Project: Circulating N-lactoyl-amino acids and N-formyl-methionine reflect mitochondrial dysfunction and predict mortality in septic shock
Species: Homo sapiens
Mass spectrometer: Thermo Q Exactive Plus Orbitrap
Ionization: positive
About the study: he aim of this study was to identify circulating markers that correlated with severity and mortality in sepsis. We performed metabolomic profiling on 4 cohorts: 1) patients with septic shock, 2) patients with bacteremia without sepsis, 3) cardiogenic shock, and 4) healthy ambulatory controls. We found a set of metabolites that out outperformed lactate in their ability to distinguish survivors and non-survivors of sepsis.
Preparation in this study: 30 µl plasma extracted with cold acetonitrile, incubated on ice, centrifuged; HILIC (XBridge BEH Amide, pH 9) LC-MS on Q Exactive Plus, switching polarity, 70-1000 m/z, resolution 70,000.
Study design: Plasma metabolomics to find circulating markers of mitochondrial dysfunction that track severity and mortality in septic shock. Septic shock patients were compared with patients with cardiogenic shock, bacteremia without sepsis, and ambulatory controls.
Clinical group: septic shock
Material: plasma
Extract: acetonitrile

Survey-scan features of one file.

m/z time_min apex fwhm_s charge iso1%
618.144 4.90 2.8e5 5 - -
301.118 4.90 2.0e5 5 - -
208.064 4.90 1.6e5 5 - -
162.101 4.90 1.6e5 6 - -
90.091 4.90 1.4e5 35 - -
176.092 4.90 1.3e5 6 - -
170.092 4.90 1.2e5 6 - -
140.071 4.90 1.1e5 5 - -
454.600 4.90 6.7e4 5 - -
167.048 4.92 1.2e6 7 1 4
501.065 4.92 8.1e5 7 1 11
127.021 4.92 8.0e5 7 - -
143.048 4.92 5.1e5 7 - -
626.080 4.92 4.4e5 7 1 20
376.051 4.92 3.8e5 7 - -
188.128 4.92 3.8e5 6 - -
104.082 4.92 3.1e5 6 - -
85.028 4.92 2.7e5 6 - -
751.094 4.92 2.1e5 5 - -
876.109 4.92 1.6e5 5 - -
90.055 4.92 1.3e5 7 - -
188.092 4.92 1.2e5 9 - -
300.174 4.92 1.0e5 5 - -
98.035 4.92 1.0e5 13 - -
372.237 4.92 1.0e5 5 - -
80.964 4.92 6.4e4 6 - -
773.076 4.94 8.5e5 7 1 20
125.071 4.94 2.1e5 13 - -
95.024 4.94 2.1e5 7 - -
648.062 4.94 1.9e5 6 - -
254.161 4.94 1.5e5 11 - -
305.124 4.94 8.6e4 12 - -
198.073 4.94 6.5e4 5 - -
523.047 4.96 1.1e6 8 1 8
128.071 4.96 9.0e5 7 - -
398.033 4.96 6.4e5 8 - -
273.018 4.96 2.7e5 11 - -
509.143 4.96 2.7e5 5 - -
100.112 4.96 2.5e5 9 - -
113.035 4.96 2.4e5 7 - -
303.071 4.96 1.7e5 5 - -
325.053 4.96 1.4e5 8 - -
187.108 4.96 1.3e5 13 - -
163.978 4.96 1.2e5 11 - -
431.164 4.96 1.2e5 13 - -
220.118 4.96 1.0e5 7 - -
400.029 4.96 9.5e4 6 - -
186.087 4.96 7.6e4 5 - -
410.257 4.98 7.9e5 5 - -
145.049 4.98 7.2e5 7 - -
586.358 4.98 4.0e5 7 1 27
321.202 4.98 3.9e5 5 - -
420.014 4.98 3.7e5 6 - -
229.124 4.98 3.6e5 5 - -
608.312 4.98 3.4e5 5 - -
167.031 4.98 3.3e5 6 - -
357.279 4.98 2.5e5 5 - -
232.129 4.98 1.7e5 13 - -
295.000 4.98 1.7e5 8 - -
264.090 4.98 1.5e5 12 - -
208.139 4.98 1.5e5 6 - -
143.118 4.98 1.3e5 8 - -
105.068 4.98 1.1e5 5 - -
180.102 4.98 1.1e5 6 - -
116.064 5.00 8.2e5 7 - -
435.289 5.00 3.3e5 5 - -
100.112 5.00 2.6e5 9 - -
184.058 5.00 2.2e5 5 - -
441.996 5.00 2.0e5 6 - -
196.023 5.00 1.6e5 5 - -
169.986 5.01 1.2e6 8 - -
457.302 5.01 7.6e5 5 - -
220.004 5.01 7.2e5 6 - -
230.152 5.01 6.5e5 6 - -
160.034 5.01 5.3e5 5 - -
251.136 5.01 5.0e5 6 - -
227.043 5.01 3.3e5 5 - -
316.982 5.01 3.0e5 5 - -
241.085 5.01 2.8e5 5 - -
254.111 5.01 2.7e5 8 - -
230.133 5.01 1.3e5 8 - -
180.049 5.03 5.8e5 8 - -
246.095 5.03 3.3e5 7 - -
185.960 5.03 1.5e5 10 - -
140.068 5.05 1.1e6 5 - -
284.149 5.05 7.4e5 6 - -
443.165 5.05 7.2e5 9 1 20
175.108 5.05 6.6e5 6 - -
189.087 5.05 4.6e5 7 - -
157.097 5.05 4.0e5 10 - -
292.150 5.05 3.7e5 7 - -
85.084 5.05 3.6e5 8 - -
215.043 5.05 3.5e5 5 - -
433.236 5.05 3.2e5 6 - -
255.095 5.05 2.8e5 8 - -
359.124 5.05 2.6e5 16 - -
136.037 5.05 2.4e5 9 - -
231.134 5.05 1.8e5 5 - -
352.064 5.05 1.5e5 7 - -
185.092 5.05 1.5e5 7 - -
99.067 5.05 1.1e5 14 - -
112.076 5.05 8.9e4 7 - -
173.092 5.07 1.2e6 13 1 15
304.082 5.07 8.8e5 6 1 30
413.123 5.07 7.8e5 6 - -
177.087 5.07 5.6e5 8 - -
387.147 5.07 5.2e5 6 - -
395.133 5.07 4.7e5 7 - -
269.124 5.07 4.1e5 3 - -
311.146 5.07 3.9e5 6 - -
188.176 5.07 2.7e5 32 - -
142.086 5.07 2.3e5 7 - -
160.108 5.07 2.3e5 6 - -
131.082 5.07 2.2e5 8 - -
252.095 5.07 2.1e5 5 - -
98.060 5.07 2.1e5 12 - -
138.068 5.07 2.0e5 6 - -
286.101 5.07 1.9e5 7 - -
85.040 5.07 1.9e5 105 - -
288.084 5.07 1.7e5 5 - -
374.035 5.07 1.7e5 10 - -
134.091 5.07 1.6e5 6 - -
537.230 5.07 1.5e5 6 - -
94.065 5.07 1.2e5 7 - -
653.244 5.07 1.2e5 12 - -
430.161 5.07 1.2e5 16 - -
259.165 5.07 1.1e5 5 - -
150.000 5.07 1.0e5 13 - -
501.198 5.07 1.0e5 14 - -
230.113 5.09 1.2e6 6 - -
227.064 5.09 8.2e5 6 - -
418.131 5.09 7.9e5 9 1 22
189.094 5.09 4.9e5 7 - -
399.137 5.09 4.0e5 8 - -
187.071 5.09 3.9e5 6 - -
414.300 5.09 3.2e5 3 - -
262.140 5.09 2.6e5 5 - -
664.308 5.09 2.3e5 5 - -
445.065 5.09 2.2e5 6 - -
626.352 5.09 1.9e5 8 - -
432.310 5.09 1.8e5 7 - -
218.102 5.09 1.7e5 6 - -
294.155 5.09 1.3e5 8 - -
113.071 5.09 1.1e5 12 - -
217.118 5.09 1.0e5 12 - -
183.048 5.09 8.4e4 9 - -
86.060 5.11 1.1e6 8 - -
254.138 5.11 1.0e6 7 - -
129.055 5.11 9.7e5 6 - -
118.123 5.11 8.5e5 9 - -
111.055 5.11 8.2e5 3 - -
161.128 5.11 7.9e5 12 - -
333.176 5.11 3.9e5 6 - -
200.113 5.11 3.8e5 7 - -
83.049 5.11 3.2e5 7 - -
273.058 5.11 2.8e5 6 - -
136.043 5.11 2.6e5 10 - -
203.139 5.11 2.5e5 6 - -
509.162 5.11 2.4e5 5 - -
478.089 5.11 2.2e5 7 - -
139.050 5.11 2.2e5 6 - -
281.136 5.11 1.9e5 6 - -
347.192 5.11 1.8e5 5 - -
178.053 5.11 1.8e5 9 - -
246.145 5.11 1.6e5 7 - -
219.098 5.11 1.2e5 6 - -
567.276 5.11 1.0e5 5 - -
122.081 5.13 1.2e6 7 - -
114.055 5.13 6.9e5 14 - -
243.095 5.13 6.7e5 5 - -
220.069 5.13 5.5e5 5 - -
111.044 5.13 5.1e5 7 - -
159.076 5.13 4.8e5 8 - -
271.140 5.13 4.7e5 6 - -
261.088 5.13 4.5e5 10 - -
145.108 5.13 4.1e5 10 - -
256.069 5.13 3.9e5 5 - -
158.067 5.13 3.9e5 10 - -
239.106 5.13 3.9e5 7 - -
502.111 5.13 3.8e5 6 1 51
179.043 5.13 3.7e5 9 - -
393.116 5.13 3.4e5 8 - -
99.044 5.13 3.3e5 7 - -
416.263 5.13 3.3e5 7 - -
385.233 5.13 3.2e5 6 - -
110.071 5.13 2.5e5 7 - -
516.072 5.13 2.3e5 6 - -
220.118 5.13 1.8e5 8 - -
316.107 5.13 1.7e5 5 - -
168.065 5.13 1.3e5 14 - -
82.053 5.13 1.3e5 15 - -
158.058 5.13 1.3e5 7 - -
165.055 5.15 8.7e5 12 - -
90.055 5.15 8.5e5 7 - -
152.071 5.15 7.2e5 13 - -
119.016 5.15 7.2e5 7 - -
150.077 5.15 5.9e5 7 - -
221.113 5.15 4.8e5 6 - -
396.149 5.15 4.7e5 9 - -
186.076 5.15 4.5e5 7 - -
87.044 5.15 3.8e5 7 - -
138.055 5.15 3.8e5 9 - -
289.089 5.15 3.5e5 5 - -
184.072 5.15 3.3e5 6 - -
328.102 5.15 3.0e5 9 - -
84.044 5.15 2.9e5 32 - -
332.140 5.15 2.9e5 22 - -
144.065 5.15 2.6e5 13 - -
406.116 5.15 2.6e5 6 - -
126.055 5.15 2.6e5 8 - -
454.601 5.15 2.2e5 8 - -
194.048 5.15 2.2e5 9 - -
365.105 5.15 2.0e5 9 - -
221.063 5.15 1.7e5 10 - -
145.065 5.15 1.4e5 5 - -
96.044 5.15 1.3e5 19 - -
271.075 5.15 1.2e5 8 - -
101.006 5.15 1.2e5 5 - -
283.116 5.15 1.2e5 6 - -
333.144 5.15 1.1e5 5 - -
104.053 5.15 1.1e5 9 - -
209.092 5.15 1.1e5 6 - -
205.131 5.15 1.0e5 6 - -
438.587 5.15 9.5e4 7 - -
158.129 5.15 8.6e4 7 - -
116.107 5.15 7.6e4 18 - -
136.076 5.17 9.8e5 10 1 9
175.071 5.17 8.0e5 7 - -
517.063 5.17 7.9e5 6 1 20
150.058 5.17 6.4e5 9 - -
161.092 5.17 5.9e5 7 - -
158.045 5.17 5.3e5 7 - -
123.055 5.17 4.6e5 7 - -
328.139 5.17 3.8e5 6 - -
89.042 5.17 3.0e5 8 - -
123.044 5.17 2.9e5 10 - -
315.082 5.17 2.9e5 7 - -
340.113 5.17 2.6e5 6 - -
168.096 5.17 2.6e5 12 - -
334.093 5.17 2.4e5 7 - -
238.074 5.17 2.2e5 6 - -
554.143 5.17 2.2e5 5 - -
97.028 5.17 2.2e5 8 - -
119.049 5.17 2.1e5 9 - -
477.151 5.17 1.9e5 7 - -
328.094 5.17 1.9e5 7 - -
102.045 5.17 1.5e5 8 - -
163.060 5.17 1.5e5 7 - -
212.064 5.17 1.5e5 7 - -
242.068 5.17 1.3e5 9 - -
339.038 5.17 1.3e5 7 - -
88.039 5.17 1.3e5 7 - -
214.118 5.17 1.1e5 9 - -
180.087 5.19 1.0e6 8 - -
186.107 5.19 8.4e5 8 1 8
472.218 5.19 7.9e5 6 1 30
269.074 5.19 6.2e5 6 - -
120.081 5.19 4.9e5 10 - -
458.201 5.19 3.0e5 5 - -
151.070 5.19 2.8e5 6 - -
463.157 5.19 2.4e5 6 - -
133.032 5.19 2.0e5 10 - -
311.037 5.19 1.9e5 7 - -
248.089 5.19 1.5e5 6 - -
201.044 5.19 1.4e5 20 - -
97.040 5.19 1.4e5 21 - -
145.061 5.19 1.3e5 7 - -
184.133 5.19 1.2e5 6 - -
758.568 5.19 1.2e5 35 1 49
169.080 5.19 9.8e4 7 - -
143.045 5.19 9.6e4 8 - -
150.086 5.19 9.2e4 12 - -
160.060 5.19 9.1e4 7 - -
281.113 5.21 1.1e6 5 - -
397.122 5.21 6.3e5 8 - -
317.056 5.21 5.6e5 21 - -
266.075 5.21 5.6e5 6 - -
254.088 5.21 5.6e5 6 - -
480.088 5.21 5.3e5 6 - -
219.026 5.21 5.1e5 9 - -
225.046 5.21 5.0e5 9 - -
211.077 5.21 4.7e5 7 - -
224.059 5.21 4.6e5 6 - -
195.038 5.21 4.1e5 6 - -
80.948 5.21 3.9e5 8 - -
272.134 5.21 3.7e5 5 - -
244.093 5.21 3.7e5 5 - -
217.082 5.21 3.2e5 5 - -
257.074 5.21 3.2e5 5 - -
395.156 5.21 2.6e5 10 - -
390.137 5.21 2.4e5 9 - -
347.095 5.21 2.4e5 10 - -
574.084 5.21 2.3e5 5 - -
218.139 5.21 2.2e5 6 - -
205.097 5.21 2.2e5 10 - -
179.048 5.21 1.9e5 5 - -
255.107 5.21 1.9e5 5 - -
99.055 5.21 1.8e5 40 - -
239.064 5.21 1.7e5 6 - -
418.156 5.21 1.7e5 15 - -
127.039 5.21 1.5e5 10 - -
82.945 5.21 1.4e5 7 - -
117.068 5.21 1.4e5 13 - -
493.147 5.21 1.4e5 5 - -
291.119 5.21 1.2e5 7 - -
118.065 5.21 1.2e5 10 - -
349.150 5.21 1.1e5 5 - -
115.070 5.21 1.1e5 9 - -
524.133 5.21 9.3e4 6 - -
175.119 5.21 9.2e4 12 - -
100.039 5.21 8.4e4 13 - -
223.081 5.21 8.3e4 12 - -
413.096 5.21 8.2e4 7 - -
144.982 5.21 8.1e4 14 - -
128.082 5.21 7.8e4 11 - -
230.096 5.23 9.9e5 6 - -
132.066 5.23 8.8e5 7 - -
252.078 5.23 5.2e5 4 1 22
194.118 5.23 4.5e5 26 - -
321.082 5.23 4.5e5 6 - -
389.136 5.23 4.0e5 9 - -
201.031 5.23 3.8e5 5 - -
269.136 5.23 3.7e5 6 - -
283.140 5.23 3.5e5 6 - -
293.063 5.23 3.3e5 5 - -
156.077 5.23 3.0e5 19 - -
403.142 5.23 3.0e5 8 - -
249.084 5.23 3.0e5 11 - -
306.106 5.23 2.6e5 10 - -
391.101 5.23 2.4e5 9 - -
383.115 5.23 2.3e5 8 - -
227.083 5.23 1.8e5 10 - -
276.070 5.23 1.7e5 6 - -
188.071 5.23 1.6e5 12 - -
124.039 5.23 1.5e5 18 - -
396.126 5.23 1.4e5 7 - -
358.064 5.23 1.2e5 6 - -
254.100 5.23 1.2e5 5 - -
345.086 5.23 1.1e5 13 - -
313.046 5.23 9.4e4 8 - -
76.039 5.23 9.1e4 10 - -
258.118 5.23 8.3e4 6 - -
206.102 5.23 6.9e4 8 - -
128.107 5.23 6.8e4 18 - -
224.095 5.23 6.2e4 12 - -
202.082 5.25 1.1e6 6 - -
240.061 5.25 8.8e5 5 - -
280.090 5.25 8.0e5 5 - -
164.092 5.25 7.8e5 7 - -
271.092 5.25 7.5e5 6 - -
344.134 5.25 5.9e5 7 - -
319.100 5.25 5.8e5 7 - -
350.154 5.25 5.6e5 6 - -
366.116 5.25 5.3e5 4 - -
372.136 5.25 4.9e5 4 - -
183.038 5.25 4.0e5 5 - -
224.113 5.25 2.6e5 7 - -
191.103 5.25 2.6e5 6 - -
145.097 5.25 2.5e5 9 - -
262.043 5.25 2.4e5 4 - -
112.051 5.25 2.3e5 6 - -
245.083 5.25 2.0e5 11 - -
291.106 5.25 1.9e5 4 - -
281.100 5.25 1.6e5 6 - -
435.123 5.25 1.6e5 4 - -
311.147 5.25 1.6e5 5 - -
163.110 5.25 1.4e5 5 - -
480.242 5.25 1.0e5 6 - -
176.092 5.25 1.0e5 15 - -
222.079 5.25 9.1e4 6 - -
189.123 5.25 6.8e4 6 - -
92.037 5.25 6.3e4 16 - -
132.077 5.27 1.1e6 6 - -
81.045 5.27 5.2e5 7 - -
139.050 5.27 2.9e5 6 - -
258.108 5.27 2.9e5 6 - -
308.141 5.27 2.5e5 6 - -
265.105 5.27 2.5e5 7 - -
302.121 5.27 2.1e5 6 - -
208.118 5.27 1.7e5 6 - -
161.038 5.27 1.5e5 6 - -
136.062 5.27 1.2e5 23 - -
72.044 5.27 6.7e4 20 - -
215.139 5.29 1.1e6 20 1 11
205.118 5.29 8.0e5 7 - -
286.159 5.29 5.5e5 6 - -
280.139 5.29 5.4e5 6 - -
190.107 5.29 4.9e5 8 - -
334.140 5.29 4.3e5 5 - -
191.017 5.29 3.9e5 6 - -
304.157 5.29 3.1e5 7 - -
227.103 5.29 2.5e5 15 - -
302.142 5.29 2.1e5 5 - -
147.113 5.29 1.6e5 13 - -
188.092 5.29 1.6e5 15 - -
298.101 5.29 1.5e5 5 - -
306.173 5.29 1.4e5 5 - -
213.123 5.29 1.1e5 5 - -
504.127 5.29 1.0e5 6 - -
261.144 5.29 7.7e4 5 - -
